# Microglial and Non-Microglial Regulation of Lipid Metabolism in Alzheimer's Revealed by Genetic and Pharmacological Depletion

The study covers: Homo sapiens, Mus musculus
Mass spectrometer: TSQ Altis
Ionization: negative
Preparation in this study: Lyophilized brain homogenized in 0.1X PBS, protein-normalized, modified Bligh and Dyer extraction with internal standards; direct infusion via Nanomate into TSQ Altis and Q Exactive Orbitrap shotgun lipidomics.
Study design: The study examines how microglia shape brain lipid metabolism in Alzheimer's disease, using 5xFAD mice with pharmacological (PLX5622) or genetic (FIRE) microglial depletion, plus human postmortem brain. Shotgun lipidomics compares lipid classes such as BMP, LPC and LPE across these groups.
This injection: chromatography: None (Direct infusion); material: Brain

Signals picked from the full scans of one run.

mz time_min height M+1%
700.3 0.05 4.5e4 -
663.2 0.08 4.4e4 -
601.8 0.08 4.1e4 -
662.6 0.09 4.7e4 -
855.2 0.11 1.2e5 -
963.3 0.11 8.3e4 -
932.5 0.11 7.7e4 -
712.1 0.11 7.6e4 -
938.1 0.11 6.7e4 -
940.8 0.11 6.5e4 -
847.8 0.11 5.9e4 -
976.7 0.11 4.5e4 -
751.7 0.12 1.4e5 -
681.0 0.12 1.4e5 -
776.9 0.12 1.4e5 -
740.8 0.12 1.0e5 -
603.7 0.12 1.0e5 -
992.3 0.12 8.8e4 -
629.7 0.12 8.6e4 -
899.4 0.12 8.5e4 -
705.3 0.12 8.5e4 47
895.6 0.12 8.4e4 -
920.2 0.12 8.4e4 -
960.9 0.12 7.6e4 -
649.9 0.12 7.5e4 -
851.9 0.12 7.2e4 -
907.4 0.12 7.0e4 -
990.5 0.12 7.0e4 -
983.9 0.12 6.6e4 -
935.2 0.12 5.9e4 -
983.1 0.12 5.9e4 -
773.3 0.12 5.5e4 -
947.9 0.12 5.5e4 -
693.5 0.13 1.5e5 -
758.6 0.13 1.4e5 -
753.5 0.13 1.3e5 -
767.6 0.13 1.2e5 -
707.4 0.13 1.1e5 -
741.7 0.13 1.1e5 -
848.7 0.13 1.1e5 -
882.5 0.13 1.1e5 76
602.6 0.13 9.7e4 -
971.9 0.13 9.6e4 -
803.7 0.13 8.9e4 -
963.9 0.13 8.8e4 -
746.8 0.13 8.7e4 -
661.9 0.13 8.4e4 -
814.4 0.13 8.4e4 -
867.8 0.13 8.3e4 -
956.4 0.13 8.2e4 -
733.8 0.13 7.9e4 -
991.6 0.13 7.7e4 -
948.7 0.13 7.6e4 -
625.8 0.13 7.5e4 -
612.9 0.13 7.3e4 -
695.8 0.13 7.1e4 -
617.3 0.13 7.0e4 -
638.1 0.13 6.6e4 -
651.5 0.13 6.6e4 -
829.2 0.13 6.1e4 -
901.4 0.13 5.6e4 -
881.9 0.13 5.6e4 -
710.2 0.15 1.7e5 -
780.9 0.15 1.6e5 52
743.1 0.15 1.5e5 57
721.5 0.15 1.4e5 -
806.7 0.15 1.2e5 -
888.3 0.15 1.1e5 -
685.3 0.15 1.1e5 -
671.2 0.15 1.1e5 -
922.4 0.15 9.3e4 -
608.5 0.15 9.1e4 -
828.5 0.15 8.8e4 -
699.7 0.15 8.8e4 -
616.4 0.15 8.0e4 -
783.1 0.15 7.5e4 -
929.1 0.15 7.3e4 -
648.3 0.15 6.4e4 -
995.0 0.15 6.2e4 -
816.0 0.15 5.0e4 -
676.8 0.16 1.4e5 -
708.1 0.16 1.4e5 -
846.5 0.16 1.2e5 73
713.7 0.16 1.2e5 -
601.3 0.16 1.1e5 -
723.4 0.16 1.1e5 -
813.7 0.16 1.0e5 -
725.2 0.16 9.8e4 -
619.2 0.16 9.7e4 -
717.0 0.16 9.6e4 -
630.9 0.16 9.6e4 -
911.9 0.16 9.4e4 -
839.8 0.16 9.1e4 -
631.7 0.16 8.9e4 -
960.5 0.16 8.7e4 81
874.3 0.16 8.4e4 59
976.9 0.16 8.4e4 52
927.2 0.16 8.4e4 -
831.2 0.16 8.4e4 -
901.2 0.16 8.3e4 -
878.0 0.16 8.2e4 -
666.7 0.16 8.2e4 -
982.5 0.16 8.1e4 -
734.3 0.16 8.0e4 -
899.1 0.16 8.0e4 -
991.4 0.16 7.8e4 -
946.9 0.16 7.6e4 -
979.6 0.16 7.3e4 71
646.2 0.16 6.5e4 -
656.5 0.16 6.2e4 -
896.2 0.16 6.2e4 -
663.9 0.16 6.0e4 -
672.9 0.17 1.2e5 -
677.3 0.17 1.2e5 -
684.3 0.17 1.2e5 -
735.6 0.17 1.2e5 73
643.2 0.17 1.1e5 -
942.5 0.17 1.1e5 -
890.8 0.17 1.1e5 -
739.0 0.17 1.1e5 -
802.2 0.17 1.1e5 -
704.4 0.17 1.0e5 -
804.3 0.17 9.6e4 -
713.1 0.17 9.4e4 -
843.7 0.17 9.3e4 -
998.2 0.17 9.2e4 -
623.8 0.17 9.1e4 -
826.3 0.17 9.1e4 -
973.5 0.17 8.9e4 -
629.2 0.17 8.9e4 -
658.3 0.17 8.5e4 -
868.4 0.17 8.4e4 -
611.9 0.17 8.1e4 -
976.1 0.17 7.9e4 -
874.9 0.17 7.6e4 -
627.7 0.17 7.5e4 -
966.8 0.17 7.2e4 -
731.0 0.17 7.2e4 -
965.5 0.17 6.7e4 -
996.8 0.17 6.6e4 -
915.9 0.17 6.6e4 -
778.6 0.19 1.5e5 -
749.5 0.19 1.5e5 -
659.2 0.19 1.3e5 60
727.3 0.19 1.3e5 -
817.7 0.19 1.1e5 -
611.0 0.19 1.1e5 -
841.2 0.19 1.1e5 -
729.5 0.19 1.0e5 -
861.7 0.19 9.9e4 -
916.5 0.19 9.4e4 -
615.2 0.19 9.3e4 -
692.1 0.19 8.8e4 -
604.4 0.19 8.5e4 -
914.5 0.19 8.0e4 -
990.0 0.19 6.8e4 -
637.3 0.19 6.3e4 -
950.5 0.19 5.7e4 -
726.8 0.20 2.0e5 -
862.6 0.20 1.5e5 84
694.1 0.20 1.2e5 -
756.7 0.20 1.2e5 75
984.8 0.20 1.1e5 -
771.1 0.20 1.1e5 -
706.0 0.20 1.0e5 -
676.4 0.20 9.5e4 -
959.0 0.20 9.5e4 82
830.8 0.20 9.3e4 -
772.1 0.20 9.0e4 -
644.5 0.20 8.9e4 -
799.0 0.20 8.7e4 -
858.1 0.20 8.4e4 74
896.9 0.20 8.2e4 -
936.4 0.20 7.9e4 -
866.2 0.20 7.7e4 -
986.1 0.20 7.2e4 -
681.9 0.20 7.1e4 -
829.7 0.20 6.5e4 -
618.7 0.20 5.9e4 -
995.3 0.20 5.5e4 -
816.4 0.21 1.3e5 -
605.0 0.21 1.1e5 -
942.8 0.21 1.1e5 -
622.7 0.21 9.7e4 -
674.9 0.21 9.7e4 -
827.5 0.21 9.5e4 -
855.6 0.21 9.4e4 -
854.7 0.21 9.4e4 -
932.2 0.21 9.4e4 -
804.7 0.21 9.3e4 -
833.1 0.21 8.8e4 -
941.7 0.21 8.7e4 -
830.3 0.21 8.4e4 -
938.5 0.21 8.4e4 -
740.4 0.21 8.3e4 -
944.7 0.21 8.2e4 -
614.0 0.21 8.0e4 -
898.5 0.21 7.9e4 -
955.9 0.21 7.7e4 -
967.5 0.21 7.5e4 -
